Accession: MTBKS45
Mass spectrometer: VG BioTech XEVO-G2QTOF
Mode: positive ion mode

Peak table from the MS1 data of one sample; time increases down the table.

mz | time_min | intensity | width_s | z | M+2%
140.997 | 8.02 | 3.7e2 | 4 | - | -
91.505 | 8.02 | 8.3e2 | 1 | - | -
143.960 | 8.02 | 3.7e2 | 2 | - | -
284.912 | 8.03 | 3.4e2 | 1 | - | -
112.522 | 8.03 | 4.9e2 | 1 | - | -
113.964 | 8.04 | 4.4e2 | 8 | - | -
171.151 | 8.04 | 4.8e2 | 1 | - | -
186.981 | 8.04 | 4.6e2 | 1 | - | -
91.506 | 8.06 | 4.3e2 | 2 | - | -
171.993 | 8.06 | 3.6e2 | 2 | - | -
199.988 | 8.06 | 3.7e2 | 1 | - | -
223.989 | 8.07 | 4.1e2 | 2 | - | -
89.509 | 8.07 | 6.3e2 | 1 | - | -
112.520 | 8.08 | 6.2e2 | 1 | - | -
102.129 | 8.08 | 3.5e2 | 3 | - | -
113.965 | 8.09 | 4.4e2 | 1 | - | -
201.978 | 8.09 | 3.7e2 | 3 | - | -
169.975 | 8.11 | 4.2e2 | 2 | - | -
141.984 | 8.11 | 6.7e2 | 2 | - | -
91.507 | 8.11 | 3.7e2 | 1 | - | -
140.996 | 8.12 | 4.0e2 | 2 | - | -
158.001 | 8.12 | 3.6e2 | 2 | - | -
137.988 | 8.12 | 5.0e2 | 2 | - | -
113.962 | 8.13 | 4.0e2 | 1 | - | -
90.510 | 8.14 | 4.9e2 | 1 | - | -
98.513 | 8.14 | 3.5e2 | 2 | - | -
89.509 | 8.15 | 4.3e2 | 1 | - | -
91.504 | 8.15 | 5.6e2 | 2 | - | -
286.310 | 8.15 | 4.3e2 | 3 | - | -
113.017 | 8.15 | 6.8e2 | 7 | - | -
110.523 | 8.15 | 4.4e2 | 2 | - | -
140.996 | 8.16 | 5.2e2 | 1 | - | -
171.150 | 8.17 | 4.6e2 | 1 | - | -
286.313 | 8.18 | 6.0e2 | 1 | 1 | -
182.989 | 8.18 | 5.0e2 | 1 | - | -
171.993 | 8.19 | 3.8e2 | 3 | - | -
98.513 | 8.20 | 5.6e2 | 1 | - | -
186.982 | 8.20 | 4.7e2 | 5 | - | -
182.986 | 8.20 | 7.1e2 | 7 | - | -
171.150 | 8.20 | 3.9e2 | 1 | - | -
112.520 | 8.21 | 6.8e2 | 2 | - | -
131.536 | 8.21 | 5.3e2 | 0 | - | -
113.020 | 8.22 | 4.0e2 | 1 | - | -
223.990 | 8.22 | 3.6e2 | 1 | - | -
141.000 | 8.22 | 3.7e2 | 1 | - | -
91.505 | 8.23 | 5.6e2 | 2 | - | -
141.984 | 8.24 | 5.1e2 | 4 | - | -
284.914 | 8.24 | 4.0e2 | 1 | - | -
113.017 | 8.24 | 5.4e2 | 2 | - | -
199.987 | 8.24 | 3.8e2 | 1 | - | -
154.991 | 8.25 | 4.6e2 | 2 | - | -
137.990 | 8.25 | 3.9e2 | 1 | - | -
102.129 | 8.25 | 3.7e2 | 2 | - | -
89.505 | 8.25 | 5.5e2 | 0 | - | -
140.995 | 8.26 | 4.5e2 | 2 | - | -
96.961 | 8.26 | 3.5e2 | 0 | - | -
169.979 | 8.26 | 5.1e2 | 3 | - | -
112.517 | 8.26 | 5.8e2 | 1 | - | -
130.966 | 8.26 | 7.2e2 | 1 | 1 | -
113.018 | 8.27 | 6.9e2 | 1 | - | -
141.958 | 8.28 | 5.6e2 | 2 | - | -
109.523 | 8.28 | 4.8e2 | 1 | - | -
395.244 | 8.29 | 4.2e2 | 6 | - | -
201.978 | 8.29 | 3.6e2 | 3 | - | -
113.964 | 8.29 | 3.7e2 | 1 | - | -
112.519 | 8.30 | 6.2e2 | 4 | - | -
128.952 | 8.34 | 5.1e2 | 5 | - | -
99.513 | 8.34 | 4.0e2 | 2 | - | -
141.987 | 8.34 | 3.6e2 | 2 | - | -
141.983 | 8.35 | 3.8e2 | 1 | - | -
131.535 | 8.35 | 3.7e2 | 1 | - | -
113.965 | 8.35 | 4.4e2 | 3 | - | -
156.992 | 8.35 | 4.0e2 | 1 | - | -
112.517 | 8.36 | 6.1e2 | 1 | - | -
169.978 | 8.36 | 4.5e2 | 4 | - | -
186.982 | 8.37 | 7.1e2 | 4 | - | -
137.988 | 8.37 | 4.3e2 | 1 | - | -
140.997 | 8.38 | 4.6e2 | 2 | - | -
158.004 | 8.38 | 3.5e2 | 2 | - | -
141.959 | 8.38 | 5.9e2 | 5 | 1 | -
90.509 | 8.39 | 8.4e2 | 1 | - | -
199.988 | 8.39 | 3.5e2 | 1 | - | -
326.244 | 8.40 | 4.5e2 | 2 | - | -
469.287 | 8.41 | 6.3e2 | 1 | 1 | -
251.201 | 8.41 | 3.8e2 | 1 | - | -
307.229 | 8.41 | 7.6e2 | 4 | 1 | -
91.508 | 8.41 | 4.0e2 | 1 | - | -
130.968 | 8.41 | 6.1e2 | 5 | - | -
215.181 | 8.42 | 7.9e2 | 4 | - | -
141.982 | 8.42 | 3.4e2 | 1 | - | -
91.509 | 8.42 | 3.9e2 | 0 | - | -
469.280 | 8.43 | 7.6e2 | 2 | - | -
112.520 | 8.43 | 7.6e2 | 1 | - | -
129.128 | 8.43 | 7.5e2 | 3 | - | -
326.242 | 8.43 | 5.6e2 | 2 | - | -
131.534 | 8.44 | 3.4e2 | 1 | - | -
140.996 | 8.44 | 4.6e2 | 1 | - | -
158.004 | 8.45 | 3.3e2 | 4 | - | -
509.273 | 8.46 | 3.6e2 | 1 | - | -
469.281 | 8.46 | 5.2e2 | 1 | - | -
129.131 | 8.46 | 3.6e2 | 1 | - | -
223.990 | 8.47 | 3.5e2 | 1 | - | -
186.982 | 8.47 | 3.5e2 | 1 | - | -
129.128 | 8.48 | 5.7e2 | 1 | - | -
182.986 | 8.49 | 5.5e2 | 7 | - | -
113.966 | 8.49 | 3.9e2 | 2 | - | -
186.983 | 8.49 | 4.6e2 | 1 | - | -
141.985 | 8.51 | 5.2e2 | 2 | - | -
284.916 | 8.51 | 3.7e2 | 2 | - | -
113.016 | 8.52 | 3.6e2 | 1 | - | -
154.990 | 8.53 | 4.8e2 | 1 | - | -
130.968 | 8.53 | 5.7e2 | 5 | - | -
131.535 | 8.53 | 3.4e2 | 3 | - | -
113.965 | 8.53 | 3.3e2 | 3 | - | -
91.507 | 8.53 | 4.5e2 | 1 | - | -
307.225 | 8.54 | 4.0e2 | 0 | - | -
115.965 | 8.55 | 3.3e2 | 1 | - | -
169.978 | 8.56 | 5.2e2 | 1 | - | -
102.130 | 8.56 | 3.9e2 | 2 | - | -
91.501 | 8.56 | 4.1e2 | 1 | - | -
223.988 | 8.57 | 3.5e2 | 1 | - | -
241.883 | 8.57 | 3.6e2 | 1 | - | -
143.962 | 8.58 | 3.3e2 | 1 | - | -
115.965 | 8.58 | 3.5e2 | 2 | - | -
112.522 | 8.58 | 4.9e2 | 0 | - | -
156.993 | 8.58 | 3.4e2 | 2 | - | -
140.996 | 8.59 | 4.2e2 | 6 | - | -
365.326 | 8.59 | 5.3e2 | 4 | - | -
91.505 | 8.59 | 6.7e2 | 1 | - | -
141.960 | 8.60 | 5.7e2 | 2 | - | -
497.312 | 8.60 | 5.4e2 | 5 | - | -
261.221 | 8.60 | 8.4e2 | 1 | - | -
109.522 | 8.61 | 3.3e2 | 1 | - | -
110.524 | 8.61 | 4.1e2 | 1 | - | -
98.514 | 8.61 | 3.5e2 | 0 | - | -
366.152 | 8.62 | 5.1e2 | 2 | - | -
367.654 | 8.62 | 7.0e2 | 2 | - | -
335.257 | 8.62 | 5.2e2 | 3 | - | -
182.962 | 8.62 | 3.6e2 | 1 | - | -
326.241 | 8.63 | 4.2e2 | 3 | - | -
215.179 | 8.63 | 4.1e2 | 2 | - | -
182.984 | 8.63 | 4.7e2 | 2 | - | -
368.654 | 8.63 | 3.6e2 | 1 | - | -
102.128 | 8.63 | 4.5e2 | 1 | - | -
111.117 | 8.63 | 6.5e2 | 4 | - | -
335.261 | 8.63 | 4.5e2 | 1 | - | -
368.150 | 8.64 | 7.1e2 | 5 | - | -
169.979 | 8.64 | 4.2e2 | 2 | - | -
335.256 | 8.64 | 3.5e2 | 1 | - | -
497.308 | 8.64 | 4.4e2 | 1 | - | -
215.179 | 8.65 | 3.8e2 | 2 | - | -
284.911 | 8.65 | 3.5e2 | 3 | - | -
156.967 | 8.65 | 4.1e2 | 1 | - | -
99.513 | 8.65 | 4.0e2 | 1 | - | -
158.007 | 8.65 | 3.4e2 | 1 | - | -
90.509 | 8.65 | 6.9e2 | 1 | - | -
90.499 | 8.65 | 4.2e2 | 2 | - | -
131.536 | 8.65 | 4.5e2 | 1 | - | -
141.958 | 8.66 | 5.1e2 | 1 | - | -
96.963 | 8.66 | 3.5e2 | 1 | - | -
130.965 | 8.67 | 4.0e2 | 1 | - | -
233.193 | 8.67 | 4.3e2 | 1 | - | -
367.653 | 8.67 | 3.5e2 | 1 | - | -
102.128 | 8.68 | 4.6e2 | 2 | - | -
367.155 | 8.69 | 5.3e2 | 0 | - | -
99.513 | 8.69 | 3.8e2 | 1 | - | -
335.258 | 8.69 | 5.3e2 | 1 | - | -
518.332 | 8.69 | 3.3e2 | 0 | - | -
335.262 | 8.70 | 4.8e2 | 1 | - | -
111.118 | 8.71 | 3.6e2 | 2 | - | -
141.984 | 8.71 | 6.0e2 | 2 | - | -
477.281 | 8.72 | 4.8e2 | 3 | - | -
492.279 | 8.72 | 3.4e2 | 2 | - | -
91.505 | 8.72 | 5.9e2 | 4 | - | -
90.500 | 8.72 | 4.1e2 | 2 | - | -
128.951 | 8.72 | 3.7e2 | 1 | - | -
520.325 | 8.73 | 3.4e2 | 2 | - | -
182.986 | 8.73 | 6.6e2 | 6 | - | -
110.522 | 8.73 | 4.0e2 | 1 | - | -
98.513 | 8.73 | 4.6e2 | 1 | - | -
91.502 | 8.73 | 5.9e2 | 1 | - | -
171.151 | 8.73 | 3.5e2 | 2 | - | -
335.255 | 8.74 | 4.9e2 | 1 | - | -
140.998 | 8.74 | 4.2e2 | 2 | - | -
99.513 | 8.74 | 3.7e2 | 1 | - | -
240.101 | 8.75 | 5.2e2 | 1 | - | -
102.129 | 8.75 | 3.5e2 | 1 | - | -
284.913 | 8.75 | 4.6e2 | 1 | - | -
130.967 | 8.75 | 4.9e2 | 6 | - | -
143.961 | 8.75 | 3.9e2 | 1 | - | -
492.273 | 8.76 | 4.7e2 | 3 | - | -
110.524 | 8.76 | 4.7e2 | 1 | - | -
184.074 | 8.76 | 3.9e2 | 0 | - | -
137.989 | 8.76 | 3.6e2 | 1 | - | -
89.507 | 8.77 | 6.3e2 | 3 | - | -
169.978 | 8.77 | 3.5e2 | 1 | - | -
520.334 | 8.77 | 4.5e2 | 3 | 1 | -
241.883 | 8.77 | 3.7e2 | 1 | - | -
113.965 | 8.78 | 3.7e2 | 3 | - | -
90.500 | 8.78 | 4.4e2 | 1 | - | -
